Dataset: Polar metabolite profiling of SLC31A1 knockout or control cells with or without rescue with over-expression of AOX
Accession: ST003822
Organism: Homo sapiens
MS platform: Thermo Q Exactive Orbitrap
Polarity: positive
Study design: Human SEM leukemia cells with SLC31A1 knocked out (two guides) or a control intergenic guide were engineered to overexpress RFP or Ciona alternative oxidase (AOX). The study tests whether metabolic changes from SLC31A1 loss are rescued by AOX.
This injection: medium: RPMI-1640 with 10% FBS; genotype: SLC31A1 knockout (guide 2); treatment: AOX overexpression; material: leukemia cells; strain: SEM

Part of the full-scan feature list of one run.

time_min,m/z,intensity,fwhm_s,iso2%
3.20,139.087,1.1e6,16,-
3.20,373.122,7.8e5,19,-
3.20,169.060,4.8e5,10,-
3.22,101.071,1.1e7,15,-
3.22,290.087,1.7e6,16,-
3.22,873.915,1.5e6,16,27
3.22,185.083,7.6e5,13,-
3.22,186.089,6.6e5,19,-
3.24,167.081,1.7e7,19,-
3.24,450.932,2.6e6,19,13
3.24,201.087,9.4e5,18,-
3.27,185.092,8.6e7,20,-
3.27,166.091,9.6e5,7,-
3.27,120.068,5.4e5,18,-
3.29,170.081,1.6e6,15,-
3.29,83.060,1.5e6,179,-
3.29,202.071,4.7e5,16,-
3.32,359.107,3.5e6,16,3
3.32,195.076,1.7e6,45,-
3.32,165.066,5.5e5,25,-
3.32,341.096,5.0e5,25,-
3.34,127.087,1.4e6,10,-
3.39,477.949,1.3e6,51,-
3.39,113.071,1.1e6,18,-
3.39,185.085,5.1e5,9,-
3.42,232.154,1.1e6,22,-
3.42,171.076,7.8e5,23,-
3.42,229.082,5.1e5,29,-
3.49,127.087,1.6e6,15,-
3.51,143.081,7.2e5,12,-
3.59,445.977,3.1e7,59,12
3.59,841.941,7.0e5,40,-
3.59,410.939,5.8e5,54,-
3.66,232.081,1.7e6,21,-
3.68,213.087,3.6e6,66,-
3.68,172.060,1.2e6,22,-
3.76,257.077,4.5e7,59,1
3.76,180.087,3.2e6,40,-
3.83,74.060,6.6e5,10,-
3.83,151.086,4.8e5,60,-
3.85,343.112,6.8e6,25,2
3.93,130.050,2.1e6,13,-
4.00,157.097,7.2e5,25,-
4.03,143.081,2.8e6,21,-
4.03,136.062,1.5e6,10,-
4.10,101.071,7.5e5,35,-
4.10,89.996,6.9e5,46,-
4.17,289.055,6.3e6,19,2
4.17,114.066,7.5e5,9,-
4.20,215.102,4.9e5,53,-
4.22,173.092,6.8e5,25,-
4.25,117.085,5.8e5,18,-
4.39,120.065,8.1e5,16,-
4.39,212.103,5.9e5,18,-
4.56,148.060,4.1e6,57,-
4.56,83.060,1.0e6,6,-
4.66,83.060,1.1e6,10,-
4.66,544.033,5.7e5,75,-
4.69,120.081,1.6e6,24,-
4.69,175.110,5.1e5,25,-
4.71,176.113,7.0e6,24,-
4.71,166.086,4.2e6,24,-
4.71,129.105,3.8e6,25,-
4.74,201.087,1.7e6,41,-
4.74,202.071,1.0e6,24,-
4.74,186.076,6.8e5,72,-
4.76,88.076,4.9e5,12,-
4.79,124.063,5.4e5,37,-
4.81,89.996,6.5e5,7,-
4.98,414.004,5.3e7,84,8
4.98,809.972,1.5e7,71,23
4.98,220.118,2.7e6,82,-
4.98,204.087,1.2e6,69,-
4.98,89.997,7.5e5,19,-
4.98,378.967,6.7e5,78,10
5.01,173.092,3.3e6,25,-
5.23,148.060,3.3e6,10,-
5.25,192.087,1.4e6,37,-
5.25,120.066,9.4e5,10,-
5.28,454.054,5.5e5,22,-
5.28,353.115,4.8e5,24,11
5.30,431.091,2.6e6,22,3
5.30,301.048,2.4e6,25,5
5.30,415.097,1.8e6,21,4
5.30,129.105,1.2e6,22,-
5.30,438.059,7.4e5,21,-
5.33,139.119,8.0e6,29,-
5.33,167.081,2.0e6,57,-
5.37,137.071,5.8e5,84,-
5.45,283.038,6.2e5,71,-
5.47,204.123,1.9e6,22,-
5.50,263.076,1.9e6,32,-
5.50,245.065,7.9e5,34,-
5.60,262.092,6.0e5,56,-
5.62,132.102,1.2e7,31,1
5.69,118.086,2.2e7,22,-
5.69,231.097,3.8e6,47,-
5.72,132.102,1.4e7,15,1
5.74,139.119,9.5e6,12,-
5.74,86.096,3.8e6,24,-
5.74,92.110,1.8e6,24,-
5.77,171.149,9.1e5,1122,-
5.89,102.055,1.9e7,15,-
5.89,133.032,7.8e5,7,-
5.96,83.060,1.2e6,248,-
6.01,203.103,1.4e7,28,9
6.01,188.071,1.8e6,22,-
6.04,150.058,3.7e6,12,6
6.06,102.055,2.4e7,21,1
6.06,133.032,1.4e6,22,5
6.06,143.081,1.3e6,37,-
6.06,138.076,4.9e5,32,-
6.09,548.010,5.8e5,25,15
6.09,125.071,5.6e5,179,-
6.11,156.072,8.1e6,24,-
6.11,150.058,3.4e6,13,-
6.11,138.049,2.6e6,25,-
6.13,119.082,9.4e5,35,-
6.18,184.108,4.4e6,22,-
6.23,141.066,9.0e5,19,-
6.23,214.071,9.0e5,34,-
6.23,159.076,8.1e5,21,-
6.26,102.055,1.3e7,15,-
6.31,167.081,1.2e6,16,-
6.41,102.055,8.8e6,9,-
6.58,134.081,1.5e6,21,-
6.60,418.960,1.3e6,77,-
6.60,814.928,1.2e6,78,26
6.63,102.055,5.8e6,9,-
6.68,120.065,3.3e7,10,-
6.68,516.037,5.7e5,16,10
6.70,166.097,6.1e6,15,-
6.70,158.154,9.4e5,19,-
6.73,247.109,5.9e5,12,-
6.75,167.081,1.4e6,15,-
6.75,103.039,5.4e5,24,-
6.75,203.139,4.9e5,18,-
6.78,120.065,3.8e7,16,1
6.78,84.044,9.5e5,28,-
6.80,121.069,1.7e6,25,-
6.80,165.051,6.6e5,33,-
6.83,287.087,5.5e5,19,-
6.85,257.077,1.6e7,18,1
6.85,222.097,6.1e6,21,2
6.85,167.081,2.9e6,19,-
6.85,245.076,2.4e6,15,-
6.85,276.071,1.8e6,18,19
6.85,358.123,1.1e6,21,-
6.85,124.063,1.1e6,15,-
6.85,273.072,6.1e5,18,-
6.85,340.112,4.9e5,22,-
6.85,130.050,4.9e5,21,-
6.85,149.071,4.7e5,21,-
6.87,303.081,1.7e6,36,9
6.87,157.061,9.9e5,18,-
6.87,139.050,6.1e5,16,-
6.90,118.086,3.5e6,10,-
6.90,124.100,2.5e6,13,-
6.90,77.091,7.0e5,13,-
6.90,88.112,6.3e5,18,-
6.92,387.102,6.6e5,22,-
6.95,275.087,7.6e6,27,2
6.95,170.092,1.6e6,19,-
6.95,259.092,6.5e5,22,-
6.95,165.113,5.8e5,30,-
6.97,202.071,1.0e6,37,-
6.97,184.060,8.3e5,25,-
6.97,124.087,4.8e5,27,-
7.02,117.068,4.7e5,18,-
7.05,116.075,8.2e5,19,-
7.07,321.128,4.6e5,28,-
7.10,116.071,1.2e8,19,-
7.10,122.084,1.4e7,19,-
7.10,378.138,7.7e6,16,3
7.10,70.065,2.9e6,19,-
7.10,384.152,7.1e5,16,-
7.10,75.075,5.8e5,19,-
7.10,157.097,5.5e5,15,-
7.12,115.039,5.2e5,13,-
7.15,245.065,7.6e6,27,-
7.15,118.086,2.0e6,12,-
7.17,145.099,9.2e5,6,-
7.20,221.113,2.6e6,54,-
7.20,115.039,6.1e5,16,-
7.22,263.076,2.6e7,27,2
7.22,117.074,3.7e6,9,-
7.22,382.133,1.1e6,48,-
7.22,246.069,8.8e5,25,-
7.25,136.076,1.6e6,7,-
7.25,285.057,1.0e6,30,-
7.27,192.108,7.0e6,16,-
7.27,182.081,5.3e6,15,-
7.27,165.054,1.4e6,15,-
7.27,130.067,7.3e5,13,-
7.29,256.093,8.0e7,18,1
7.29,212.103,8.9e6,18,-
7.29,262.092,1.9e6,18,-
7.29,174.085,1.6e6,16,-
7.29,145.099,1.6e6,13,-
7.29,257.090,6.9e5,19,-
7.29,187.071,5.2e5,51,-
7.32,171.076,1.0e6,16,14
7.32,150.076,7.8e5,21,-
7.34,189.087,2.2e6,16,-
7.34,256.079,6.1e5,18,-
7.34,141.066,6.0e5,52,-
7.37,124.087,4.8e5,91,-
7.39,206.102,8.7e5,19,-
7.42,202.119,1.7e6,24,-
7.57,156.029,1.5e6,14,-
7.59,162.112,6.9e6,15,-
7.59,274.103,4.5e6,49,3
7.59,230.113,8.2e5,49,-
7.64,146.118,2.1e6,15,-
7.64,351.042,4.8e5,12,-
7.67,329.061,1.1e6,12,6
7.67,248.076,5.5e5,55,-
7.69,168.077,4.8e5,21,-
7.72,375.090,6.8e5,21,-
7.77,252.108,7.6e5,57,-
7.82,203.066,5.4e6,13,-
7.82,185.056,1.8e6,12,-
7.82,175.108,1.2e6,13,-
7.82,167.045,7.8e5,12,-
7.82,137.035,7.0e5,12,-
7.84,163.071,5.1e5,13,-
7.87,166.053,4.2e6,12,6
7.87,247.092,1.9e6,40,-
7.87,198.089,6.9e5,12,-
7.87,172.067,5.7e5,13,-
7.87,216.050,4.7e5,12,-
7.89,214.071,2.1e6,15,-
7.92,430.090,6.6e5,51,-
7.92,472.109,5.4e5,9,-
7.94,74.096,6.5e5,118,-
7.97,232.081,2.4e6,34,-
7.97,204.087,1.5e6,28,-
7.97,323.011,8.8e5,16,-
7.99,192.050,7.7e7,24,1
7.99,247.057,4.4e6,12,3
7.99,713.061,1.3e6,7,-
7.99,438.099,1.2e6,12,-
7.99,217.082,1.2e6,13,-
7.99,174.040,1.1e6,25,-
7.99,711.064,1.1e6,7,-
7.99,715.058,1.0e6,7,-
7.99,357.080,9.4e5,19,-
7.99,202.035,8.8e5,13,-
7.99,269.039,7.3e5,10,-
7.99,709.067,6.4e5,7,-
7.99,717.056,6.1e5,7,-
8.02,236.076,1.1e6,16,-
8.02,238.082,5.9e5,18,-
8.02,244.081,5.4e5,15,-
8.04,397.072,7.5e5,19,-
8.04,130.050,6.1e5,30,-
8.07,235.092,6.2e5,19,-
8.09,250.092,6.4e6,37,2
8.09,276.071,8.7e5,40,-
8.09,173.056,8.3e5,49,-
8.09,220.081,7.5e5,52,-
8.12,212.095,2.6e6,57,-
8.12,192.060,4.6e5,13,-
8.14,319.076,2.8e6,12,2
8.14,294.082,1.4e6,40,-
8.14,259.092,9.9e5,15,-
8.14,171.113,7.4e5,249,-
8.14,234.097,5.4e5,100,-
8.19,155.045,4.1e6,24,-
8.19,277.102,1.0e6,19,-
8.19,302.097,9.6e5,18,-
8.22,141.999,5.1e5,16,-
8.29,219.097,4.3e6,16,-
8.29,265.103,1.4e6,21,-
8.29,166.090,5.7e5,25,-
8.32,203.066,5.1e6,13,-
8.32,201.087,7.7e5,19,-
8.32,178.071,5.0e5,18,-
8.32,247.140,5.0e5,15,-
8.34,415.083,6.3e5,13,-
8.39,233.077,2.2e6,13,-
8.42,120.066,9.3e6,15,-
8.42,74.060,7.4e5,12,-
8.42,215.066,5.6e5,16,-
8.44,165.087,1.3e7,27,-
8.46,192.087,6.7e6,15,-
8.46,125.076,3.5e6,13,-
8.49,118.079,1.6e6,6,-
8.51,165.088,1.6e7,18,-
8.51,156.077,9.5e6,19,-
8.51,90.055,5.9e5,4,-
8.51,114.055,4.9e5,18,-
8.54,132.066,6.7e7,15,1
8.54,133.069,4.3e6,16,-
8.54,86.060,1.4e6,16,-
8.54,164.085,6.5e5,19,-
8.54,110.071,4.7e5,19,-
8.56,441.161,2.0e7,12,3
8.59,132.076,1.3e7,13,-
8.61,124.999,5.1e5,7,-
8.64,666.129,6.2e5,13,-
8.66,258.110,9.2e7,15,1
8.69,90.055,4.2e6,15,-
8.69,231.097,2.5e6,28,-
8.69,94.062,1.4e6,15,-
8.69,430.107,9.6e5,18,-
8.69,184.073,7.1e5,16,-
8.69,129.066,6.1e5,15,-
8.69,280.102,5.4e5,112,-
8.71,249.108,9.0e6,47,-
8.71,104.107,5.1e6,21,-
8.71,345.055,1.4e6,16,-
8.74,293.097,7.0e6,37,-
8.74,275.087,3.3e6,24,-
8.74,166.071,1.3e6,18,-
8.74,323.094,7.6e5,16,-
8.76,126.022,1.9e7,15,5
8.76,167.048,9.0e5,15,-
8.76,278.086,8.7e5,38,-
8.76,322.076,8.7e5,21,-
8.76,251.036,8.2e5,10,-
8.76,437.091,7.5e5,18,-
8.79,361.056,4.2e6,21,-
8.79,248.076,4.6e5,37,-
8.81,378.082,1.8e6,22,-
8.81,129.018,5.6e5,18,-
8.84,266.087,3.6e6,13,-
8.84,177.039,3.5e6,19,-
8.84,336.089,2.5e6,37,-
8.84,360.060,1.1e6,21,-
8.84,194.066,9.5e5,16,-
8.84,174.040,7.1e5,19,-
8.84,210.061,5.6e5,37,-
8.86,348.069,9.3e7,10,2
8.86,170.058,2.5e7,12,-
8.86,333.085,2.5e7,37,4
8.86,136.061,5.6e6,10,-
8.86,265.103,2.9e6,36,-
8.86,383.038,1.7e6,30,-
8.86,110.027,1.5e6,13,-
8.86,291.082,1.4e6,13,-
8.86,292.113,1.1e6,46,-
8.86,426.046,1.0e6,12,-
8.86,97.028,6.8e5,12,-
8.86,141.018,6.3e5,18,-
8.86,236.076,5.6e5,13,-
8.86,532.088,5.5e5,12,-
8.86,204.044,5.0e5,34,-
8.89,232.081,3.2e6,12,8
8.91,233.077,3.3e6,13,-
8.91,209.077,2.3e6,12,-
8.91,276.071,7.9e5,36,-
8.93,362.059,6.1e5,21,-
8.93,146.092,5.1e5,13,-
8.96,131.053,7.1e6,13,-
8.96,148.080,5.4e6,13,-
8.96,133.061,3.9e6,4,-
8.96,433.093,5.9e5,28,-
8.98,130.050,1.2e8,13,1
8.98,147.076,9.0e7,13,1
8.98,171.076,7.2e6,9,-
8.98,84.044,5.1e6,13,-
8.98,101.071,1.4e6,13,-
8.98,148.073,7.3e5,12,-
8.98,342.101,7.3e5,19,-
9.01,347.071,6.0e6,22,-
9.01,664.113,5.7e6,13,6
9.01,87.055,1.3e6,4,-
9.03,268.102,7.9e5,40,-
9.06,393.101,3.9e6,19,3
9.06,116.034,1.3e6,12,-
9.06,90.055,1.2e6,6,-
9.08,133.061,3.9e7,12,1
9.08,263.087,3.9e6,12,-
9.08,87.055,2.3e6,10,-
9.08,493.110,7.0e5,12,-
9.11,257.077,2.7e6,33,-
9.11,245.076,5.6e5,16,-
9.13,191.066,1.9e6,18,-
9.13,303.081,9.8e5,12,11
9.13,329.060,9.7e5,22,-
9.13,188.055,6.5e5,13,-
9.13,239.066,5.6e5,18,-
9.16,90.055,1.9e6,9,-
9.16,415.083,6.1e5,21,-
9.18,294.082,3.7e6,10,-
9.18,248.124,1.1e6,22,-
9.21,290.098,6.2e5,12,-
9.21,364.123,6.0e5,28,-
9.28,84.044,6.8e6,6,-
9.28,104.071,3.6e6,13,-
9.28,302.097,2.8e6,18,-
9.28,106.050,1.1e6,7,-
9.28,162.076,9.4e5,19,-
9.28,86.060,6.4e5,13,-
9.28,87.044,6.1e5,13,-
9.30,148.054,1.1e6,10,-
9.30,118.086,9.3e5,25,-
9.30,508.109,4.8e5,12,-
9.30,76.039,4.6e5,16,-
